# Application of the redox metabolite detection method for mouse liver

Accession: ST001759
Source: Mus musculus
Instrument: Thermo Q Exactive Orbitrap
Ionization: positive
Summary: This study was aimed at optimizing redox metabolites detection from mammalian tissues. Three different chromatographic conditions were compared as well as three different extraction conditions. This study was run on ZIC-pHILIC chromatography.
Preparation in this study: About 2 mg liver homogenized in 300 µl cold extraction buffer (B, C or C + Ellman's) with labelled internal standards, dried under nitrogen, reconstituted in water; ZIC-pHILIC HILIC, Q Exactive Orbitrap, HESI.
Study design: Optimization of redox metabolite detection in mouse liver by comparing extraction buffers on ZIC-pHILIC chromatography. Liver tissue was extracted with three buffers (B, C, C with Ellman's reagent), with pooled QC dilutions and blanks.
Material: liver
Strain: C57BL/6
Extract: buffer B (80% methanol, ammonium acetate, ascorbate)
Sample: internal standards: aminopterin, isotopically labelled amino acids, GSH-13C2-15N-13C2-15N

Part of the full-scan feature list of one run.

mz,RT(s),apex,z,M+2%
208.191,216,3.4e4,-,-
682.597,216,3.3e4,-,-
334.338,216,3.3e4,-,-
143.107,216,3.3e4,-,-
654.566,216,3.2e4,-,-
208.082,217,6.1e4,-,-
169.122,217,3.6e4,-,-
404.236,217,3.5e4,-,-
265.180,217,2.7e4,-,-
149.071,219,8.2e4,-,-
343.130,219,6.7e4,-,-
187.071,219,3.7e4,-,-
806.722,219,3.3e4,-,-
230.987,220,2.0e5,-,-
188.055,220,1.2e5,-,-
246.961,220,6.3e4,-,-
473.103,220,3.1e4,-,-
217.107,220,2.9e4,-,-
222.097,222,7.4e4,-,-
906.844,222,6.6e4,-,-
169.061,222,5.6e4,-,-
877.804,223,1.2e5,-,-
115.112,223,4.6e4,-,-
231.134,223,4.4e4,-,-
252.969,223,4.1e4,-,-
740.675,223,3.5e4,-,-
249.206,223,2.8e4,-,-
142.086,225,9.5e4,-,-
850.784,226,1.2e5,-,-
136.087,226,4.2e4,-,-
929.835,226,4.1e4,-,-
809.741,226,3.4e4,-,-
305.171,226,3.0e4,-,-
240.101,228,7.1e4,-,-
95.060,228,4.9e4,-,-
332.999,228,3.4e4,-,-
101.071,228,3.2e4,-,-
221.139,228,3.0e4,-,-
377.145,229,1.3e5,-,-
232.167,229,8.5e4,-,-
232.139,229,6.1e4,-,-
730.166,229,4.6e4,-,-
326.378,229,4.2e4,-,-
153.102,229,3.2e4,-,-
236.113,229,3.0e4,-,-
600.520,231,9.2e4,1,-
852.797,231,5.2e4,-,-
354.285,231,4.1e4,-,-
178.036,231,3.5e4,-,-
174.992,231,3.3e4,-,-
214.984,232,1.0e5,-,-
796.737,232,6.6e4,-,-
233.150,232,6.1e4,-,-
297.144,232,4.4e4,-,-
234.134,232,3.7e4,-,-
685.616,232,3.5e4,-,-
235.913,232,3.5e4,-,-
217.064,232,3.5e4,-,-
107.070,232,3.5e4,-,-
278.269,232,3.3e4,-,-
477.398,232,3.1e4,-,-
616.477,232,2.9e4,-,-
890.814,232,2.7e4,-,-
448.290,234,1.6e5,-,-
794.722,234,7.4e4,-,-
472.340,234,5.1e4,-,-
85.028,234,4.8e4,-,-
712.644,234,4.7e4,-,-
821.741,234,3.9e4,-,-
99.055,234,3.8e4,-,-
149.082,234,3.8e4,-,-
123.117,234,3.6e4,-,-
473.103,234,3.4e4,-,-
173.081,234,3.2e4,-,-
422.384,234,3.0e4,-,-
902.816,235,2.1e5,-,-
118.123,235,1.6e5,-,-
573.492,235,1.3e5,-,-
232.149,235,1.2e5,-,-
879.819,235,6.3e4,1,-
849.772,235,6.3e4,-,-
232.170,235,5.2e4,-,-
216.979,235,4.4e4,-,-
186.185,235,3.8e4,-,-
173.119,235,3.6e4,-,-
733.556,235,3.4e4,-,-
128.071,235,3.4e4,-,-
193.108,235,3.3e4,-,-
186.149,235,3.1e4,-,-
172.141,235,3.1e4,-,-
489.360,237,4.6e4,-,-
150.076,237,4.3e4,-,-
768.706,237,4.2e4,-,-
476.322,237,4.1e4,-,-
306.300,237,4.0e4,-,-
156.948,237,4.0e4,-,-
815.696,237,3.7e4,-,-
222.950,237,3.6e4,-,-
846.752,237,3.6e4,-,-
211.169,237,2.9e4,-,-
172.097,238,1.7e5,-,-
904.831,238,1.7e5,-,-
930.848,238,1.5e5,-,-
212.102,238,1.4e5,-,-
148.982,238,1.2e5,-,-
189.123,238,9.3e4,-,-
364.136,238,4.6e4,-,-
252.123,238,4.2e4,-,-
179.063,238,3.8e4,-,-
206.067,238,3.7e4,-,-
280.105,238,3.4e4,-,-
200.968,238,3.2e4,-,-
116.071,238,3.0e4,-,-
121.966,238,2.4e4,-,-
903.820,240,1.4e5,-,-
177.055,240,3.7e4,-,-
233.174,240,3.6e4,-,-
865.803,240,3.4e4,-,-
168.113,240,3.3e4,-,-
150.103,240,3.1e4,-,-
221.139,240,2.4e4,-,-
274.975,241,1.0e5,-,-
219.134,241,6.5e4,-,-
127.050,241,4.5e4,-,-
141.139,241,3.3e4,-,-
836.768,244,8.0e4,-,-
520.436,244,4.8e4,-,-
665.465,244,3.0e4,-,-
285.200,244,2.6e4,-,-
408.272,246,8.4e4,-,-
205.137,246,3.7e4,-,-
265.180,246,3.4e4,-,-
372.078,246,3.4e4,-,-
280.162,246,3.3e4,-,-
809.740,246,3.2e4,-,-
226.098,246,2.9e4,-,-
155.082,246,2.8e4,-,-
296.135,247,6.7e4,-,-
220.182,247,3.4e4,-,-
370.432,247,2.8e4,-,-
217.118,249,1.9e5,-,-
88.022,249,5.5e4,-,-
220.027,249,5.4e4,-,-
463.147,249,4.1e4,-,-
452.394,249,3.6e4,-,-
357.283,249,3.5e4,-,-
269.101,250,9.2e4,-,-
208.191,250,4.4e4,-,-
141.091,250,3.5e4,-,-
236.222,252,7.5e4,-,-
260.160,252,4.9e4,-,-
290.196,252,4.6e4,-,-
245.113,252,4.4e4,-,-
404.236,252,3.4e4,-,-
191.129,252,3.3e4,-,-
510.311,252,3.1e4,-,-
125.082,252,2.7e4,-,-
140.107,252,2.6e4,-,-
173.119,253,3.8e4,-,-
159.149,253,3.6e4,-,-
448.350,253,3.3e4,-,-
242.284,253,3.1e4,-,-
837.771,255,4.8e4,-,-
202.108,255,3.8e4,-,-
124.039,255,3.6e4,-,-
162.998,255,3.6e4,-,-
825.772,255,3.6e4,-,-
574.495,255,3.0e4,-,-
127.075,255,2.8e4,-,-
144.175,255,2.8e4,-,-
196.126,255,2.7e4,-,-
437.345,256,9.8e4,-,-
215.103,256,8.8e4,-,-
242.099,256,8.6e4,-,-
136.087,256,3.6e4,-,-
143.107,256,3.5e4,-,-
107.070,256,3.4e4,-,-
161.056,258,6.2e4,-,-
252.108,258,6.2e4,-,-
929.834,258,4.0e4,-,-
157.097,259,1.0e5,-,-
217.107,259,2.8e4,-,-
173.154,259,2.6e4,-,-
358.201,261,4.1e4,-,-
188.129,261,2.8e4,-,-
267.008,262,8.3e4,-,-
332.005,262,3.1e4,-,-
232.170,262,3.0e4,-,-
863.787,264,3.4e4,-,-
215.139,264,3.4e4,-,-
804.551,264,3.2e4,-,-
792.706,264,3.0e4,-,-
112.051,264,2.6e4,-,-
125.096,264,2.5e4,-,-
271.092,265,1.5e5,-,-
657.585,265,4.1e4,-,-
354.124,265,3.4e4,-,-
169.122,265,3.4e4,-,-
621.439,265,3.4e4,-,-
250.188,265,3.0e4,-,-
